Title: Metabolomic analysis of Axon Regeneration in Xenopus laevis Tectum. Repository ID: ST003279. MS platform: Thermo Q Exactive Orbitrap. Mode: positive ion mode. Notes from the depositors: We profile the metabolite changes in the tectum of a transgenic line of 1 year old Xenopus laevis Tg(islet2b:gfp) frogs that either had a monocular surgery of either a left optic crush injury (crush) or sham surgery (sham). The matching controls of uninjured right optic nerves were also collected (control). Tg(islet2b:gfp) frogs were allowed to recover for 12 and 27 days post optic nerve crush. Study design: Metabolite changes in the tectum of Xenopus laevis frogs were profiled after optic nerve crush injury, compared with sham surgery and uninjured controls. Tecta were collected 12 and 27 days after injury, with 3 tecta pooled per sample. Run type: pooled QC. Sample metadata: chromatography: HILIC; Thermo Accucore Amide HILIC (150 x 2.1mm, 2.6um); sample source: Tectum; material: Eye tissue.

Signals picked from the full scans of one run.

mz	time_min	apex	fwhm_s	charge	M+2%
718.529	1.28	1.3e5	6	-	-
703.501	1.28	1.3e5	5	-	-
384.258	1.28	1.3e5	15	-	-
645.496	1.28	1.3e5	8	-	-
446.259	1.28	1.2e5	6	-	-
541.428	1.28	1.1e5	5	-	-
524.414	1.28	1.0e5	8	-	-
565.361	1.28	9.9e4	14	-	-
474.290	1.28	9.9e4	6	-	-
636.378	1.28	9.8e4	6	-	-
270.279	1.34	1.6e6	5	-	-
698.423	1.34	1.5e6	4	-	-
410.347	1.34	1.5e6	5	-	-
556.441	1.34	1.5e6	4	-	-
424.362	1.34	1.5e6	5	-	-
708.488	1.34	1.5e6	5	1	-
277.113	1.34	1.5e6	5	-	-
313.321	1.34	1.4e6	5	-	-
478.292	1.34	1.4e6	5	-	-
102.128	1.34	1.4e6	4	-	-
356.315	1.34	1.4e6	6	-	-
396.331	1.34	1.4e6	5	-	-
242.284	1.34	1.4e6	5	-	-
443.333	1.34	1.4e6	6	-	-
527.273	1.34	1.3e6	6	-	-
146.980	1.34	1.3e6	6	-	-
487.359	1.34	1.3e6	4	-	-
453.166	1.34	1.3e6	6	-	-
337.146	1.34	1.3e6	5	-	-
399.250	1.34	1.2e6	12	1	-
208.118	1.34	1.2e6	5	-	-
742.449	1.34	1.2e6	4	-	-
102.055	1.34	1.2e6	4	-	-
160.133	1.34	1.2e6	6	-	-
479.358	1.34	1.2e6	4	-	-
330.315	1.34	1.2e6	7	-	-
659.582	1.34	1.1e6	5	1	-
182.055	1.34	1.1e6	10	-	-
414.214	1.34	1.1e6	6	-	-
600.467	1.34	1.1e6	5	-	-
